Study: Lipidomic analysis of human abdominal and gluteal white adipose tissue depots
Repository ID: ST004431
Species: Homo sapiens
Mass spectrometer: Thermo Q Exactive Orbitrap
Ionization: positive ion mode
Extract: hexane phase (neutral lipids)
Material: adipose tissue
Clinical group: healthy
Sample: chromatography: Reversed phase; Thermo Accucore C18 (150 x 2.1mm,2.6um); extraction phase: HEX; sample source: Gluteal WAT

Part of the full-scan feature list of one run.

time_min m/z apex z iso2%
0.77 388.255 4.2e6 - -
0.77 432.281 2.6e6 - -
0.77 327.202 1.8e6 - -
0.77 476.307 1.5e6 - -
0.81 283.176 1.0e7 - -
0.81 300.202 1.0e7 - -
0.81 344.228 8.0e6 - -
0.81 257.163 4.3e6 - -
0.81 261.112 1.6e6 - -
0.81 284.207 1.5e6 - -
0.85 318.153 1.3e7 - -
0.85 267.144 4.3e6 - -
0.85 314.218 3.2e6 - -
0.85 328.197 3.1e6 - -
0.85 358.244 2.4e6 - -
0.85 284.171 1.9e6 - -
0.85 270.192 1.5e6 - -
0.85 402.271 1.5e6 - -
0.90 251.186 4.1e6 1 -
0.99 262.238 2.4e6 - -
1.03 274.274 4.2e7 - -
1.03 552.412 4.3e6 1 5
1.03 596.438 4.1e6 1 7
1.03 508.386 4.0e6 1 5
1.03 290.269 3.7e6 1 -
1.03 464.359 3.5e6 1 -
1.03 640.464 3.2e6 1 9
1.03 272.259 3.2e6 1 -
1.03 406.281 3.0e6 1 4
1.03 420.333 1.9e6 1 -
1.03 728.517 1.6e6 1 10
1.03 300.290 1.5e6 1 -
1.39 320.207 5.5e6 - -
1.39 325.163 1.8e6 - -
1.48 294.207 7.4e7 1 2
1.48 322.238 3.7e7 1 2
1.48 277.180 8.8e6 1 -
1.48 308.223 2.9e6 1 -
1.48 315.136 2.9e6 1 -
1.48 299.162 2.2e6 - -
1.57 267.196 3.3e6 1 -
1.62 358.202 1.5e6 1 -
1.62 313.144 1.5e6 1 -
1.84 301.142 6.0e6 1 -
1.84 279.160 3.6e6 1 -
1.84 324.218 1.5e6 1 -
1.89 399.252 4.4e6 1 -
2.24 596.438 1.4e6 1 -
2.29 546.401 1.8e6 1 7
2.38 502.375 3.9e6 1 4
2.42 458.349 4.5e6 1 4
2.42 552.412 1.5e6 - -
2.51 414.322 4.0e6 1 4
2.55 370.296 2.3e6 1 3
2.60 343.204 4.6e6 1 -
3.35 714.470 7.9e6 1 11
3.35 719.425 3.4e6 1 -
3.35 735.399 2.8e6 1 15
3.35 742.501 1.8e6 1 -
3.39 674.464 7.7e6 1 11
3.39 679.419 2.4e6 1 11
3.39 695.393 1.7e6 1 14
3.53 315.253 2.5e6 1 -
3.53 337.235 1.4e6 - -
3.75 440.411 7.7e6 1 5
3.84 404.302 7.5e6 1 -
3.84 409.257 3.8e6 1 -
3.84 271.191 1.5e6 - -
3.89 432.333 3.2e6 1 -
3.89 425.231 1.4e6 - -
3.98 383.205 4.3e6 - -
4.20 406.281 2.1e6 1 -
5.17 468.442 8.3e6 1 5
5.17 448.322 2.6e6 1 -
5.30 571.430 2.3e6 2 -
5.30 659.483 1.6e6 2 -
5.35 284.295 2.8e6 1 -
5.35 549.417 2.1e6 1 -
5.35 637.470 1.9e6 - -
5.44 615.456 2.1e6 2 -
5.44 527.404 1.9e6 - -
5.48 950.637 2.7e6 1 -
5.48 593.443 2.4e6 2 -
5.48 505.391 1.5e6 2 -
5.53 391.285 3.4e7 1 -
5.53 413.267 2.3e7 1 4
5.53 436.343 1.4e7 1 4
5.53 429.241 4.0e6 1 5
5.53 279.160 1.5e6 1 -
5.66 554.479 1.7e6 1 -
5.70 371.316 4.7e7 1 3
5.70 393.298 3.5e7 1 3
5.70 416.374 1.8e7 1 -
5.70 388.343 7.2e6 1 -
5.70 409.272 3.8e6 1 -
5.70 259.191 1.7e6 - -
5.75 550.390 2.0e6 1 -
5.93 368.426 4.3e6 1 4
5.97 934.642 2.3e7 1 22
5.97 955.571 8.1e6 1 26
5.97 939.597 7.5e6 1 19
5.97 962.673 4.3e6 1 22
6.02 476.330 1.5e6 1 6
6.11 702.215 1.4e6 1 44
6.16 422.400 2.2e6 1 -
6.24 441.299 2.6e6 1 5
6.24 464.375 1.4e6 1 -
6.33 419.316 3.0e6 1 4
6.47 503.330 1.3e7 1 -
6.47 548.388 5.3e6 1 -
6.47 520.356 3.9e6 1 -
6.47 525.312 1.6e6 - -
6.69 312.327 1.6e6 1 -
6.82 433.332 2.4e6 1 5
6.82 455.314 1.9e6 1 5
6.87 488.396 6.6e6 1 -
6.87 493.351 3.8e6 1 5
6.87 516.427 3.0e6 1 6
7.09 647.424 1.7e6 1 12
7.26 492.406 1.1e7 1 6
7.31 469.330 2.3e7 1 5
7.31 485.304 5.1e6 1 6
7.49 469.365 1.9e6 1 -
7.49 429.374 1.7e6 1 -
7.62 447.348 2.5e7 1 5
7.62 461.364 2.6e6 1 5
7.62 506.422 1.4e6 1 -
7.75 483.346 3.0e6 1 6
8.02 516.427 9.6e6 1 6
8.02 521.383 5.8e6 1 6
8.02 544.459 3.0e6 1 6
8.02 537.357 1.8e6 1 8
8.15 429.374 3.1e6 1 5
8.15 626.217 1.5e6 1 39
8.37 531.409 1.9e6 1 7
8.37 553.392 1.8e6 1 5
8.42 950.804 2.5e6 1 23
8.42 955.759 1.9e6 1 22
8.42 450.432 1.5e6 1 -
8.64 1194.822 4.7e6 1 33
9.31 544.459 9.5e6 1 7
9.31 549.414 6.3e6 1 7
9.31 572.490 2.4e6 1 7
9.31 565.388 1.8e6 1 8
9.36 700.236 1.5e6 1 48
9.49 430.381 7.6e6 1 5
9.49 452.363 4.6e6 1 5
9.49 429.374 3.0e6 - -
9.49 445.369 1.5e6 1 -
9.76 385.347 2.1e6 1 -
10.38 490.427 3.3e6 1 6
10.60 663.455 4.3e8 1 11
10.60 680.481 3.1e8 1 11
10.60 685.436 6.9e7 1 12
10.60 723.511 1.7e7 1 13
10.60 694.496 6.1e6 1 13
10.60 726.462 4.7e6 1 13
10.60 572.489 2.3e6 1 6
10.60 607.391 1.7e6 1 -
10.60 736.543 1.6e6 1 20
10.65 708.512 5.5e7 1 13
10.65 764.574 3.9e6 1 10
10.65 663.514 2.7e6 1 -
10.65 680.542 2.0e6 1 -
10.65 663.409 1.6e6 1 -
10.65 680.528 1.6e6 1 -
10.65 753.424 1.4e6 1 -
10.69 701.410 1.1e7 1 14
10.69 610.185 6.6e6 1 34
10.83 608.526 1.6e6 1 -
11.05 634.542 1.5e6 1 -
11.10 537.396 1.8e7 1 4
11.10 532.441 8.3e6 1 4
11.10 560.472 2.9e6 1 5
11.10 515.414 2.9e6 - -
11.10 553.370 2.3e6 1 9
11.77 684.204 1.1e7 1 49
11.77 537.537 1.0e7 1 6
11.77 559.519 6.3e6 1 7
11.77 582.595 1.6e6 1 -
11.99 679.432 1.1e7 1 11
11.99 717.388 2.8e6 1 17
12.04 724.490 5.2e6 1 13
12.08 589.482 3.6e6 1 7
12.08 584.526 2.8e6 1 -
12.21 636.558 9.9e6 1 10
12.21 641.513 6.5e6 1 9
12.26 383.205 3.6e6 1 -
12.30 610.542 9.7e6 1 -
12.30 615.497 7.7e6 1 8
12.35 624.238 7.9e6 1 41
12.97 548.505 3.5e7 1 8
12.97 569.434 1.2e7 1 9
12.97 553.460 3.3e6 1 7
12.97 576.536 3.0e6 1 8
12.97 475.416 2.5e6 1 -
13.02 758.223 6.8e6 1 59
13.37 565.568 1.8e7 1 8
13.37 638.573 1.3e7 1 10
13.37 643.528 1.0e7 1 10
